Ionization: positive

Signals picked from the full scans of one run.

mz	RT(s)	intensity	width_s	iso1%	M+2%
241.154	111	3.9e1	14	-	-
112.964	112	1.2e1	8	-	-
145.052	112	8.9e0	4	-	-
119.049	113	5.3e1	4	-	-
199.936	113	1.1e1	3	-	-
308.584	113	9.1e0	3	-	-
219.131	113	4.9e1	3	-	-
666.065	113	3.3e1	3	-	-
538.108	113	2.6e1	5	-	-
213.979	113	2.4e1	3	-	-
159.033	113	2.1e1	4	-	-
189.954	114	4.9e1	3	-	-
259.039	114	2.1e1	5	-	-
325.112	114	1.0e1	7	-	-
290.977	114	3.1e1	4	-	-
221.091	114	1.6e1	3	-	-
219.047	115	1.9e1	6	-	-
143.116	115	1.1e1	3	-	-
233.150	116	4.5e1	3	-	-
169.011	116	3.1e1	5	-	-
205.031	117	2.9e1	4	-	-
117.935	118	9.1e0	6	-	-
121.066	119	2.4e1	4	-	-
158.004	120	1.6e1	6	-	-
703.103	120	1.6e1	4	-	-
175.101	120	8.1e0	5	-	-
219.134	121	4.2e1	4	-	-
128.951	121	3.9e1	13	-	-
702.126	121	2.4e1	3	-	-
116.069	122	2.6e1	3	-	-
112.958	122	1.1e1	7	-	-
780.303	123	1.9e1	5	-	-
187.106	123	9.1e0	3	-	-
193.132	123	7.3e0	3	-	-
276.157	123	7.1e0	5	-	-
613.160	124	9.1e0	4	-	-
239.103	126	3.2e1	3	-	-
158.003	126	2.1e1	5	-	-
114.970	126	1.3e1	6	-	-
141.959	126	5.0e1	13	15	39
186.953	127	2.1e1	4	-	-
111.017	127	1.5e1	5	-	-
171.028	128	3.4e1	3	-	-
115.965	128	9.1e0	5	-	-
153.019	128	2.2e1	4	-	-
550.111	129	2.1e1	2	-	-
115.962	129	1.7e1	4	-	-
156.031	129	1.1e1	3	-	-
117.938	129	1.1e1	8	-	-
307.072	130	1.2e1	5	-	-
186.957	130	2.7e1	8	-	-
384.023	130	1.8e1	3	-	-
100.508	130	8.1e0	7	-	-
268.106	131	3.1e1	3	-	-
481.100	131	1.7e1	4	-	-
117.933	131	1.0e1	4	-	-
568.133	132	4.4e1	3	-	-
317.185	132	1.4e1	2	-	-
130.056	132	8.1e0	7	-	-
128.950	133	4.6e1	4	-	-
156.969	133	8.1e0	3	-	-
141.957	134	4.4e1	4	-	-
150.055	134	2.1e1	3	-	-
268.103	134	1.8e1	3	-	-
269.109	135	3.6e1	3	-	-
375.184	136	1.0e1	4	-	-
151.100	136	1.7e1	3	-	-
491.188	136	1.3e1	2	-	-
143.966	136	1.2e1	5	-	-
203.140	137	4.8e1	3	-	-
112.016	137	8.1e0	11	-	-
102.013	138	1.3e1	4	-	-
538.130	139	3.8e1	5	-	-
253.117	139	1.2e1	5	-	-
375.195	139	1.1e1	3	-	-
115.967	140	1.7e1	4	-	-
283.131	141	2.9e1	2	-	-
171.991	142	8.1e0	3	-	-
111.020	142	2.5e1	12	-	-
179.043	142	2.0e1	4	-	-
115.961	142	1.9e1	7	-	-
157.999	143	2.7e1	4	-	-
117.938	143	1.3e1	6	-	-
111.985	144	1.3e1	6	-	-
305.120	145	3.4e1	4	-	-
112.963	145	1.4e1	3	-	-
102.014	145	1.0e1	4	-	-
143.960	146	1.1e1	6	-	-
100.506	146	1.0e1	4	-	-
300.164	146	1.0e1	4	-	-
158.005	146	2.4e1	14	-	-
328.188	147	1.4e1	4	-	-
186.957	147	4.1e1	7	-	-
156.966	148	8.1e0	4	-	-
142.969	148	8.1e0	4	-	-
111.017	149	2.3e1	8	-	-
215.140	149	1.3e1	5	-	-
102.011	149	1.3e1	3	-	-
368.154	149	8.1e0	3	-	-
154.980	149	1.1e1	4	-	-
117.938	150	8.1e0	3	-	-
247.964	151	4.4e1	4	-	-
115.970	151	1.3e1	3	-	-
180.087	152	1.8e1	2	-	-
318.167	153	2.0e1	3	-	-
112.959	153	1.2e1	3	-	-
107.050	153	2.5e1	2	-	-
745.357	154	8.1e0	7	-	-
434.164	156	3.2e1	4	-	-
338.106	156	2.0e1	4	-	-
348.174	156	1.4e1	4	-	-
375.207	157	1.1e1	3	-	-
361.213	157	8.1e0	3	-	-
368.100	157	4.5e1	3	-	-
186.956	157	2.6e1	2	-	-
115.963	157	1.6e1	5	-	-
110.014	157	1.0e1	6	-	-
143.118	158	1.2e1	6	-	-
143.963	158	8.8e0	4	-	-
141.962	159	5.4e1	4	-	-
132.103	159	2.0e1	3	-	-
346.194	159	7.1e0	4	-	-
155.033	160	4.0e1	4	-	-
382.168	160	3.4e1	2	-	-
217.103	160	2.3e1	3	-	-
169.051	160	1.9e1	3	-	-
227.107	160	2.5e1	3	-	-
320.176	161	9.1e0	3	-	-
186.959	161	3.8e1	14	-	-
123.045	161	1.7e1	3	-	-
449.223	162	1.1e1	4	-	-
158.003	163	2.4e1	2	-	-
117.938	163	2.0e1	5	-	-
116.067	163	9.1e0	6	-	-
145.925	163	1.5e1	7	-	-
114.973	164	1.4e1	7	-	-
100.506	164	9.9e0	7	-	-
173.128	164	2.6e1	3	-	-
132.099	165	1.3e1	3	-	-
112.074	165	7.1e0	7	-	-
111.021	165	2.9e1	17	-	-
286.168	165	7.9e0	5	-	-
102.012	166	1.3e1	9	-	-
116.073	166	1.0e1	2	-	-
128.948	167	4.3e1	4	-	-
404.144	167	4.0e1	2	-	-
115.963	167	1.6e1	8	-	-
158.079	167	1.5e1	7	-	-
243.133	167	2.9e1	5	-	-
158.005	168	2.9e1	9	-	-
112.013	168	1.1e1	4	-	-
236.940	169	8.1e0	8	-	-
110.017	169	8.1e0	7	-	-
130.009	169	1.2e1	10	-	-
114.971	170	1.5e1	7	-	-
142.958	170	9.1e0	5	-	-
143.958	172	1.3e1	8	-	-
117.932	172	7.1e0	5	-	-
132.100	173	2.4e1	3	-	-
100.505	174	1.1e1	6	-	-
288.191	174	1.9e1	2	-	-
102.016	174	1.2e1	10	-	-
117.935	175	1.1e1	8	-	-
363.156	175	2.7e1	3	-	-
135.102	176	2.8e1	4	-	-
158.002	177	2.5e1	6	-	-
115.967	177	1.5e1	10	-	-
112.964	177	1.2e1	3	-	-
186.959	178	3.3e1	7	-	-
229.155	178	2.6e1	6	-	-
117.938	178	9.1e0	4	-	-
110.015	178	8.1e0	6	-	-
139.031	178	7.1e0	4	-	-
145.930	178	1.7e1	5	-	-
100.510	178	1.0e1	7	-	-
358.193	179	1.5e1	5	-	-
111.019	181	3.2e1	44	-	-
182.983	181	7.1e0	4	-	-
130.010	182	1.3e1	12	-	-
136.067	182	7.6e0	4	-	-
111.981	183	2.1e1	9	-	-
157.999	183	2.3e1	6	-	-
156.963	183	1.2e1	4	-	-
171.993	185	1.2e1	3	-	-
154.990	186	1.0e1	3	-	-
145.932	188	1.4e1	4	-	-
265.156	188	4.3e1	4	-	-
886.208	189	2.6e1	3	-	-
389.211	189	1.6e1	4	-	-
111.984	189	1.5e1	11	-	-
110.015	189	1.3e1	3	-	-
112.014	190	1.4e1	4	-	-
116.066	191	9.8e0	8	-	-
158.003	191	2.7e1	11	-	-
261.143	192	2.8e1	3	-	-
145.928	192	1.3e1	7	-	-
171.987	192	8.5e0	4	-	-
130.062	192	1.8e1	5	-	-
159.961	192	1.2e1	5	-	-
120.079	192	9.1e0	3	-	-
